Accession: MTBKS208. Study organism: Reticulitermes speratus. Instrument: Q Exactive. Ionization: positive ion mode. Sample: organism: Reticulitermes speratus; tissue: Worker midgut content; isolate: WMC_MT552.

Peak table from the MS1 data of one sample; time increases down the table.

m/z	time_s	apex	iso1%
716.5594	2238	7.9e4	43
874.4961	2238	5.3e4	69
638.5727	2238	5.2e4	65
313.2732	2238	5.2e4	-
943.5005	2238	5.2e4	-
890.4662	2238	4.8e4	-
905.5447	2238	4.0e4	-
886.4537	2238	3.3e4	-
431.2384	2238	3.0e4	-
882.4920	2238	2.8e4	-
344.0345	2238	2.7e4	-
920.4926	2238	2.6e4	-
734.5946	2238	2.5e4	-
237.1638	2238	2.4e4	-
233.0934	2238	2.3e4	-
754.6197	2240	9.0e4	52
742.6201	2240	5.6e4	47
775.5465	2240	5.6e4	-
810.5410	2240	5.2e4	55
763.5489	2240	4.4e4	-
392.9937	2240	3.0e4	-
343.1644	2240	2.7e4	-
223.0636	2240	2.6e4	-
320.2068	2240	2.6e4	-
626.4907	2242	9.3e4	-
794.5680	2242	8.7e4	33
575.5033	2242	8.2e4	52
649.4810	2242	6.2e4	-
1221.3458	2242	3.4e4	-
677.4668	2242	2.5e4	-
304.3056	2242	2.2e4	-
894.6151	2242	2.1e4	-
563.5037	2244	5.1e4	-
900.7142	2244	3.8e4	-
605.5028	2244	3.6e4	-
836.6148	2244	2.5e4	-
722.5935	2244	2.4e4	-
845.6120	2246	5.6e4	49
476.3068	2246	2.6e4	-
862.5897	2247	7.0e4	-
817.6689	2247	4.8e4	-
299.2579	2247	3.5e4	-
930.7194	2247	2.6e4	-
350.8925	2247	2.2e4	-
512.3310	2247	2.2e4	-
304.2659	2249	6.0e4	-
674.6449	2249	4.3e4	-
364.9864	2249	2.2e4	-
676.5514	2252	5.4e4	-
677.5547	2252	4.0e4	-
742.5739	2252	3.8e4	-
697.4803	2252	3.2e4	-
339.2890	2254	1.2e5	-
337.2733	2254	1.0e5	-
572.5250	2254	7.9e4	-
701.4939	2254	5.5e4	-
780.6346	2254	5.4e4	44
423.7768	2254	4.6e4	-
734.5690	2254	4.2e4	-
650.5719	2254	4.2e4	-
715.4440	2254	4.1e4	-
732.4990	2254	3.5e4	-
771.4698	2254	3.3e4	-
730.6498	2254	2.9e4	-
313.1432	2254	2.8e4	-
377.0184	2254	2.5e4	-
718.4481	2254	2.5e4	-
345.9392	2254	2.4e4	-
699.4706	2254	2.4e4	-
249.1848	2254	2.4e4	-
335.2216	2254	2.3e4	-
280.9346	2254	2.3e4	-
307.2559	2254	2.2e4	-
619.5288	2255	1.1e5	33
593.4549	2255	1.0e5	29
683.5018	2255	1.0e5	38
703.4816	2255	9.3e4	47
524.5405	2255	8.2e4	-
709.5002	2255	5.8e4	43
725.4737	2255	5.7e4	-
580.5667	2255	4.9e4	52
558.4888	2255	4.5e4	-
791.5643	2255	3.8e4	-
872.5431	2255	3.6e4	-
432.2807	2255	2.3e4	-
750.6249	2257	7.2e4	50
667.5274	2257	3.7e4	-
357.2358	2257	2.6e4	-
618.5227	2257	2.6e4	-
295.9564	2259	5.6e4	-
422.2901	2259	2.2e4	-
610.5770	2261	7.8e4	55
568.5661	2261	4.8e4	40
688.5724	2261	4.0e4	-
632.5597	2261	3.4e4	41
700.5727	2263	3.7e4	-
809.5699	2263	3.0e4	-
533.8427	2263	2.9e4	-
603.4964	2265	1.0e5	-
603.5229	2265	4.8e4	43
804.5481	2265	3.6e4	-
820.5239	2265	2.2e4	-
782.5680	2267	1.1e5	44
620.4736	2267	8.7e4	31
505.4595	2267	2.9e4	-
844.5381	2267	2.5e4	-
521.4335	2267	2.1e4	-
794.5677	2269	1.0e5	41
798.5411	2269	1.0e5	33
748.6208	2269	8.3e4	44
810.5418	2269	5.8e4	-
428.3816	2269	2.2e4	-
744.6352	2271	3.8e4	-
742.5746	2271	3.3e4	-
612.5206	2271	2.8e4	-
718.5682	2271	2.3e4	-
768.6353	2273	3.5e4	-
574.5562	2275	8.2e4	39
414.2697	2275	3.9e4	-
714.5880	2277	6.1e4	39
239.1430	2277	2.1e4	-
629.5120	2278	8.7e4	-
935.6532	2278	6.4e4	51
919.6798	2278	4.8e4	63
815.5804	2278	3.7e4	-
806.6510	2280	8.5e4	44
827.5796	2280	2.3e4	-
794.3248	2280	2.1e4	202
762.6247	2282	5.5e4	-
560.4712	2282	3.3e4	-
592.5668	2282	2.9e4	-
796.6191	2282	2.6e4	-
715.6156	2282	2.1e4	-
610.5772	2284	9.5e4	-
648.5328	2284	3.8e4	52
366.8662	2284	3.0e4	-
648.5570	2284	2.5e4	-
800.6539	2285	6.3e4	57
573.4435	2287	5.6e4	49
763.6281	2289	3.9e4	-
446.2913	2289	3.1e4	-
331.9736	2289	2.2e4	-
630.5223	2291	1.2e5	46
586.5410	2291	1.1e5	59
614.5484	2291	1.0e5	46
591.4963	2291	7.9e4	35
717.5644	2291	6.7e4	-
775.6054	2291	5.4e4	-
728.6043	2291	4.3e4	59
783.5550	2291	3.0e4	-
798.5410	2291	2.3e4	-
787.6703	2291	2.3e4	-
662.5724	2293	7.9e4	43
696.5776	2293	3.9e4	-
333.9745	2293	2.3e4	-
790.5134	2295	1.2e5	55
774.5390	2295	8.6e4	49
647.4651	2295	7.4e4	56
683.5018	2295	6.4e4	42
898.7298	2295	6.0e4	57
814.5281	2295	5.8e4	45
806.4869	2295	3.3e4	-
304.1901	2295	3.2e4	-
415.1751	2295	3.1e4	-
836.5094	2295	2.9e4	-
749.5327	2295	2.6e4	-
304.3021	2295	2.1e4	-
791.5826	2297	1.1e5	48
629.5121	2297	6.4e4	-
777.5640	2297	3.7e4	-
369.1250	2297	2.5e4	-
646.4893	2299	7.3e4	-
335.0326	2299	5.0e4	-
760.6968	2299	4.9e4	-
638.5358	2299	2.7e4	-
819.6127	2301	9.8e4	70
754.6196	2301	3.8e4	70
362.0454	2301	2.2e4	-
794.5459	2301	2.2e4	-
777.6457	2301	2.2e4	-
757.6378	2301	2.1e4	-
798.6822	2303	1.3e5	55
530.5145	2303	5.0e4	-
767.6526	2303	4.8e4	-
912.7082	2303	4.5e4	66
595.5303	2303	2.7e4	-
303.2168	2303	2.2e4	-
328.2846	2303	2.1e4	-
790.6292	2305	5.9e4	-
761.7001	2305	2.6e4	-
439.3419	2305	2.4e4	-
502.5197	2307	1.2e5	36
507.4750	2307	8.1e4	49
523.4489	2307	7.5e4	48
485.4929	2307	5.0e4	-
457.2715	2307	4.3e4	-
304.3072	2307	2.7e4	-
345.0181	2307	2.5e4	-
650.5725	2307	2.4e4	-
441.2977	2307	2.4e4	-
754.5725	2309	9.5e4	50
780.6718	2309	3.2e4	-
817.5965	2311	8.1e4	55
770.5468	2311	6.8e4	69
304.2663	2311	5.9e4	-
842.6723	2311	5.2e4	-
742.6199	2311	4.7e4	-
860.3267	2311	4.2e4	-
776.5513	2311	3.6e4	-
846.6293	2311	2.9e4	83
615.4950	2311	2.8e4	-
863.6011	2311	2.7e4	-
345.1311	2311	2.2e4	-
664.5520	2313	1.1e5	39
632.5243	2313	1.0e5	-
722.5937	2313	8.6e4	43
653.4542	2313	6.9e4	-
798.6238	2313	4.9e4	-
551.5038	2313	4.7e4	-
829.6524	2313	3.9e4	69
743.5241	2313	3.5e4	-
797.5691	2313	2.4e4	-
824.6963	2315	7.6e4	-
710.5943	2315	7.3e4	39
679.4325	2315	5.8e4	51
814.6557	2315	3.9e4	-
731.5237	2315	3.3e4	-
231.1591	2315	2.1e4	-
702.5667	2317	9.5e4	53
690.5670	2317	8.6e4	-
330.9661	2317	3.7e4	-
659.4075	2317	2.5e4	-
845.6256	2318	7.3e4	-
624.5925	2318	5.5e4	-
747.5546	2318	3.8e4	-
512.3309	2318	3.0e4	-
653.4156	2318	2.5e4	-
840.6111	2320	1.3e5	49
726.6250	2320	1.2e5	59
786.6040	2320	8.7e4	-
717.4466	2320	6.0e4	-
677.4930	2320	5.7e4	-
824.6379	2320	5.4e4	-
379.2489	2320	5.0e4	-
610.5778	2320	4.5e4	-
633.5410	2320	3.8e4	-
815.6586	2320	3.0e4	-
838.6307	2320	2.6e4	-
662.5725	2320	2.4e4	-
1212.0353	2322	1.3e5	-
685.5006	2322	1.2e5	42
708.4994	2322	1.1e5	27
641.5907	2322	9.4e4	-
694.4473	2322	7.8e4	-
756.6335	2322	7.3e4	-
747.4699	2322	6.5e4	-
656.5632	2322	5.9e4	-
1214.0426	2322	5.6e4	-
1228.0074	2322	5.2e4	-
825.7010	2322	5.1e4	-
718.4629	2322	5.0e4	-
763.4427	2322	4.9e4	-
831.4301	2322	4.1e4	-
779.5770	2322	3.8e4	-
657.5067	2322	3.2e4	-
801.6223	2322	3.1e4	-
340.0633	2322	2.9e4	-
758.5417	2322	2.7e4	-
815.4577	2322	2.6e4	-
788.5763	2322	2.5e4	-
698.5928	2322	2.4e4	-
251.0468	2322	2.4e4	-
371.1677	2322	2.1e4	-
673.4811	2324	1.0e5	48
784.6646	2324	7.7e4	60
691.4447	2324	7.2e4	-
827.6375	2324	6.1e4	-
744.5903	2324	5.8e4	56
778.5713	2324	4.7e4	-
678.4965	2324	4.0e4	-
665.4939	2324	4.0e4	-
675.4693	2324	3.7e4	-
748.5561	2324	3.4e4	-
243.0427	2324	2.4e4	-
378.0196	2324	2.2e4	-
843.6122	2326	1.0e5	58
782.6081	2326	4.3e4	-
287.0739	2326	4.1e4	-
600.5569	2326	3.5e4	-
251.0002	2326	3.1e4	-
270.2790	2326	3.0e4	-
361.9128	2326	2.7e4	-
441.8884	2326	2.7e4	-
741.5646	2326	2.5e4	-
320.8696	2328	8.6e4	-
757.5397	2328	5.9e4	-
724.6082	2328	5.8e4	59
805.5944	2328	5.3e4	-
350.0601	2328	2.1e4	-
265.1953	2330	1.1e5	-
304.2662	2330	5.9e4	-
258.8994	2330	3.9e4	-
304.3059	2330	2.9e4	-
401.2620	2332	4.6e4	-
533.8427	2332	3.6e4	-
294.8671	2332	3.1e4	-
289.2368	2332	2.3e4	-
513.8425	2332	2.3e4	-
743.4623	2334	1.3e5	-
871.6429	2334	1.0e5	52
773.4853	2334	9.8e4	46
652.5879	2334	9.6e4	-
703.5094	2334	9.3e4	47
720.4621	2334	9.2e4	-
734.5142	2334	9.0e4	66
683.5242	2334	7.4e4	-
721.4683	2334	6.9e4	-
691.5089	2334	6.7e4	-
682.5788	2334	6.2e4	-
260.1534	2334	5.5e4	-
744.4780	2334	5.4e4	-
789.4584	2334	5.4e4	-
757.6368	2334	4.9e4	-
555.3537	2334	4.8e4	-
436.3422	2334	4.0e4	-
453.2063	2334	3.9e4	-
659.2722	2334	3.9e4	-
812.6966	2334	3.5e4	-
733.4340	2334	3.0e4	-
813.7020	2334	2.9e4	-
255.9440	2334	2.9e4	-
300.2018	2334	2.8e4	-
369.1254	2334	2.8e4	-
227.2005	2334	2.8e4	-
338.8422	2334	2.8e4	-
403.0017	2334	2.7e4	-
306.2636	2334	2.7e4	-
343.1642	2334	2.7e4	-
717.4600	2336	6.5e4	-
624.4989	2336	5.0e4	-
833.6265	2336	4.3e4	-
332.2795	2336	3.7e4	-
491.3734	2336	3.2e4	-
333.9743	2336	2.6e4	-
222.1700	2336	2.6e4	-
712.6088	2336	2.4e4	-
609.3894	2336	2.2e4	-
784.4891	2336	2.2e4	-
252.1237	2336	2.1e4	-
750.6248	2338	1.1e5	61
855.6688	2338	5.8e4	70
423.7764	2338	4.7e4	-
740.4645	2338	3.2e4	-
246.1700	2338	3.0e4	-
843.6745	2338	3.0e4	-
304.1927	2338	2.9e4	-
230.1237	2338	2.7e4	-
307.2556	2338	2.4e4	-
388.3422	2338	2.3e4	-
319.0549	2338	2.2e4	-
667.5271	2340	6.9e4	-
574.4871	2340	3.9e4	-
282.9048	2340	2.9e4	-
335.2220	2340	2.8e4	-
233.0934	2340	2.8e4	-
247.1046	2340	2.8e4	-
318.1533	2340	2.3e4	-
803.5802	2342	1.2e5	58
791.5835	2342	1.1e5	57
590.5875	2342	8.1e4	-
796.5840	2342	6.3e4	58
812.5550	2342	5.4e4	-
771.5539	2342	3.7e4	-
380.0167	2342	3.1e4	-
229.1435	2342	2.4e4	-
600.5566	2344	9.8e4	48
605.5124	2344	6.2e4	-
787.6066	2344	6.1e4	-
755.6545	2344	2.1e4	-
621.4862	2346	9.1e4	41
622.5771	2348	4.9e4	-
759.5543	2350	6.3e4	57
801.6235	2350	3.7e4	-
817.5964	2352	1.2e5	55
829.5959	2352	1.1e5	57
813.6229	2352	6.2e4	76
341.3048	2352	4.8e4	-
514.4387	2352	3.2e4	-
304.2716	2352	2.4e4	-
794.3259	2352	2.4e4	-
780.6705	2354	6.4e4	43
337.2734	2354	4.2e4	-
783.6118	2354	2.4e4	-
327.2892	2354	2.3e4	-
664.5881	2355	1.0e5	53
685.5171	2355	7.5e4	51
591.5343	2355	3.6e4	-
669.5434	2355	3.3e4	-
271.2267	2355	2.4e4	-
743.5800	2355	2.3e4	-
